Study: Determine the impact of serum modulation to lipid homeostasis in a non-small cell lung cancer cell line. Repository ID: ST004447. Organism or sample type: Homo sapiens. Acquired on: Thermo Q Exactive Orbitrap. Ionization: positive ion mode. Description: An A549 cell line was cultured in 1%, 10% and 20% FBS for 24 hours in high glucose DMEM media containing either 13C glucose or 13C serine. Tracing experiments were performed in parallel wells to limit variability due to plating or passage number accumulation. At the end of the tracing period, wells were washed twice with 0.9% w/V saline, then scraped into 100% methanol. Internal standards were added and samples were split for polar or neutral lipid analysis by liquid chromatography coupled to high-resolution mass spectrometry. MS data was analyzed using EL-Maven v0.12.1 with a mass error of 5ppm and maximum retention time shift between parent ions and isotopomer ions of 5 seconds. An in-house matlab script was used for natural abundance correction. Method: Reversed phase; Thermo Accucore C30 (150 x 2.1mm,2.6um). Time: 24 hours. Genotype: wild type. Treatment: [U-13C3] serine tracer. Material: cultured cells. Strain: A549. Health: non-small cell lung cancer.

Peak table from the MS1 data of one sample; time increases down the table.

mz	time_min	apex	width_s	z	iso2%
908.748	22.82	1.4e5	5	1	-
846.744	22.82	1.2e5	15	-	-
313.179	22.82	9.0e4	163	-	-
873.693	22.83	6.0e5	6	1	19
889.667	22.83	1.7e5	6	1	-
755.694	22.83	1.4e5	18	-	-
901.646	22.83	1.2e5	7	1	-
549.487	22.83	1.2e5	12	-	-
586.336	22.83	8.6e4	95	-	-
523.471	22.83	8.5e4	16	-	-
780.706	22.85	2.6e5	11	1	-
844.738	22.86	5.5e5	26	1	-
754.691	22.86	2.9e5	17	-	-
917.688	22.86	1.1e5	9	-	-
1027.771	22.86	1.6e5	6	1	-
550.592	22.88	1.6e5	6	-	-
1001.755	22.89	3.2e5	6	1	27
951.739	22.89	3.0e5	9	-	-
832.738	22.89	2.2e5	19	1	-
1017.728	22.89	1.1e5	6	1	-
1378.325	22.89	9.2e4	69	-	-
804.488	22.89	8.6e4	53	-	-
984.800	22.90	1.1e5	10	1	-
975.740	22.91	1.1e5	5	1	-
952.743	22.92	1.6e5	15	1	-
538.287	22.92	9.3e4	51	-	-
573.569	22.95	1.0e5	26	-	-
411.093	22.95	8.6e4	119	-	-
770.723	22.96	4.5e5	6	1	-
883.757	22.97	1.4e5	11	-	-
289.058	22.99	9.2e4	118	-	-
579.514	22.99	8.7e4	20	-	-
336.326	22.99	8.6e4	10	-	-
712.680	23.00	1.0e5	6	-	-
849.693	23.05	9.4e4	22	1	-
901.724	23.06	5.1e5	8	1	-
403.232	23.06	8.7e4	194	-	-
875.708	23.07	3.1e5	8	-	-
917.699	23.07	1.5e5	8	1	-
661.660	23.07	1.1e5	31	1	-
1018.286	23.07	9.0e4	5	2	-
891.683	23.08	9.1e4	8	-	-
762.603	23.10	2.8e5	13	1	-
876.711	23.10	1.8e5	8	-	-
939.740	23.10	1.7e5	6	1	-
283.169	23.10	9.5e4	153	-	-
913.724	23.12	2.2e5	7	1	-
841.668	23.14	1.8e5	12	1	-
575.501	23.14	1.5e5	15	1	-
369.351	23.14	9.1e4	15	-	-
799.678	23.15	7.6e5	10	1	17
549.487	23.15	2.5e5	12	1	-
1003.771	23.15	2.3e5	8	1	-
815.652	23.16	1.6e5	10	1	-
586.336	23.16	8.5e4	21	-	-
882.754	23.17	4.1e5	6	1	-
521.456	23.17	1.6e5	9	-	-
826.729	23.17	8.9e4	5	-	-
996.800	23.17	4.9e5	6	1	-
773.662	23.17	3.6e5	7	1	-
823.748	23.17	2.0e5	13	-	-
495.441	23.17	1.1e5	8	-	-
226.042	23.17	8.6e4	55	-	-
977.756	23.18	2.4e5	9	1	-
1056.295	23.19	3.1e5	21	1	-
927.740	23.20	5.7e5	12	1	-
899.776	23.20	2.6e5	15	1	-
523.471	23.20	1.8e5	9	-	-
851.709	23.21	5.4e5	17	1	17
858.754	23.21	1.7e5	21	1	-
547.471	23.21	9.7e4	12	-	-
1055.797	23.22	1.9e5	6	1	34
1054.795	23.22	1.1e5	6	-	-
944.717	23.23	1.2e5	12	-	-
867.684	23.24	1.5e5	16	1	-
810.753	23.24	8.5e4	10	-	-
610.595	23.25	1.9e5	314	-	-
561.559	23.25	1.0e5	38	-	-
357.146	23.28	1.0e5	60	-	-
1029.787	23.29	1.0e5	12	1	-
757.667	23.33	2.5e5	6	1	-
453.429	23.33	1.4e5	7	-	-
691.658	23.33	8.5e4	5	-	-
731.652	23.35	2.4e5	6	1	-
787.678	23.35	9.3e4	7	-	-
313.273	23.35	9.1e4	21	-	-
986.815	23.36	2.3e5	8	1	-
1050.846	23.38	6.1e5	7	1	37
1093.303	23.38	3.0e5	6	2	-
1091.304	23.38	1.1e5	5	2	-
960.800	23.40	2.7e5	7	1	-
915.739	23.40	1.2e5	9	-	-
283.169	23.40	9.3e4	14	-	-
1027.839	23.40	9.3e4	13	-	-
884.769	23.41	3.4e5	12	1	-
878.728	23.41	1.7e5	26	-	-
969.729	23.42	7.2e5	6	1	22
1092.805	23.42	3.2e5	7	-	-
977.755	23.42	1.1e5	5	1	-
1006.791	23.42	1.0e5	4	-	-
1005.788	23.42	9.9e4	5	-	-
644.493	23.42	9.0e4	5	-	-
591.225	23.42	8.9e4	34	-	-
1250.300	23.42	8.8e4	8	-	-
268.263	23.42	8.6e4	6	-	-
649.517	23.43	1.5e5	7	-	-
300.061	23.43	1.1e5	267	-	-
311.163	23.43	1.0e5	38	-	-
390.110	23.43	8.7e4	65	-	-
862.775	23.44	2.1e5	15	-	-
733.549	23.44	2.0e5	5	-	-
603.534	23.44	1.8e5	6	-	-
512.378	23.44	1.1e5	152	-	-
1058.293	23.44	9.7e4	18	-	-
398.150	23.44	9.6e4	86	-	-
219.195	23.44	9.3e4	179	-	-
788.573	23.44	9.0e4	47	-	-
892.540	23.44	8.7e4	36	-	-
297.184	23.44	8.7e4	57	-	-
839.708	23.45	2.3e5	13	1	-
929.777	23.45	1.3e5	8	-	-
1378.324	23.45	1.1e5	31	-	-
391.284	23.45	8.5e4	168	-	-
577.517	23.45	3.3e5	7	1	-
985.697	23.45	1.2e5	5	1	-
322.176	23.45	1.1e5	5	-	-
1228.297	23.45	8.8e4	6	-	-
683.599	23.46	2.0e5	6	1	-
979.771	23.46	1.8e5	24	-	-
1373.678	23.46	9.1e4	6	-	-
596.378	23.46	8.9e4	6	-	-
836.759	23.47	3.4e5	10	-	-
373.098	23.47	2.1e5	893	-	-
705.581	23.47	1.4e5	7	-	-
499.366	23.47	9.3e4	107	-	-
815.700	23.47	9.1e4	13	-	-
954.789	23.48	4.5e5	7	1	34
551.502	23.48	1.9e5	7	-	-
623.503	23.48	1.6e5	7	-	-
594.572	23.48	1.1e5	129	-	-
332.331	23.48	8.7e4	197	-	-
575.257	23.48	8.6e4	6	-	-
834.698	23.49	5.6e5	6	1	-
841.800	23.49	4.8e5	6	1	19
556.534	23.49	3.4e5	5	1	-
675.507	23.49	2.0e5	187	-	-
617.633	23.49	1.7e5	29	-	-
612.163	23.49	1.6e5	937	1	-
980.774	23.49	1.3e5	19	-	-
542.390	23.49	1.2e5	28	-	-
852.248	23.49	1.2e5	42	-	-
587.587	23.49	1.0e5	26	-	-
787.678	23.49	1.0e5	8	-	-
516.291	23.49	9.3e4	77	-	-
716.435	23.49	9.2e4	9	-	-
566.571	23.49	8.5e4	19	-	-
817.719	23.50	9.7e4	5	-	-
925.269	23.50	9.2e4	14	-	-
225.060	23.50	8.7e4	149	-	-
998.287	23.50	8.7e4	58	-	-
523.452	23.50	8.7e4	23	-	-
917.698	23.51	5.2e5	6	1	-
417.729	23.51	2.0e5	290	-	-
738.602	23.51	1.4e5	9	-	-
450.233	23.51	1.1e5	222	-	-
999.288	23.51	9.7e4	21	-	-
848.515	23.51	8.5e4	28	-	-
836.704	23.52	1.1e5	3	-	-
783.725	23.53	5.0e5	7	1	-
877.724	23.53	2.9e5	25	-	-
1128.814	23.53	2.3e5	6	-	-
865.724	23.53	1.2e5	21	-	-
1129.313	23.54	6.0e5	9	2	-
1026.847	23.54	5.8e5	25	1	-
839.785	23.54	1.2e5	5	1	-
875.780	23.54	1.2e5	18	-	-
1292.310	23.54	9.3e4	17	-	-
290.159	23.54	9.2e4	23	-	-
1131.313	23.55	3.6e5	9	1	-
1131.813	23.55	1.8e5	7	2	-
630.621	23.56	9.0e4	71	-	-
822.747	23.57	8.6e4	4	-	-
1005.786	23.60	1.2e5	12	1	-
337.074	23.60	1.1e5	181	-	-
989.833	23.61	1.2e5	8	-	-
1001.835	23.62	7.0e5	15	-	-
579.514	23.62	9.1e4	10	-	-
798.753	23.68	1.4e5	8	-	-
249.184	23.68	9.2e4	13	-	-
397.237	23.69	8.9e4	20	-	-
1165.324	23.70	1.4e5	6	2	-
892.541	23.70	1.1e5	8	-	-
1169.821	23.70	9.5e4	6	-	-
799.759	23.71	9.2e4	5	-	-
954.830	23.71	8.6e4	6	-	-
886.785	23.72	5.3e5	28	1	-
945.730	23.72	4.4e5	8	1	28
901.745	23.72	1.1e5	18	-	-
1354.370	23.72	8.9e4	13	-	-
1014.846	23.73	1.1e5	5	-	-
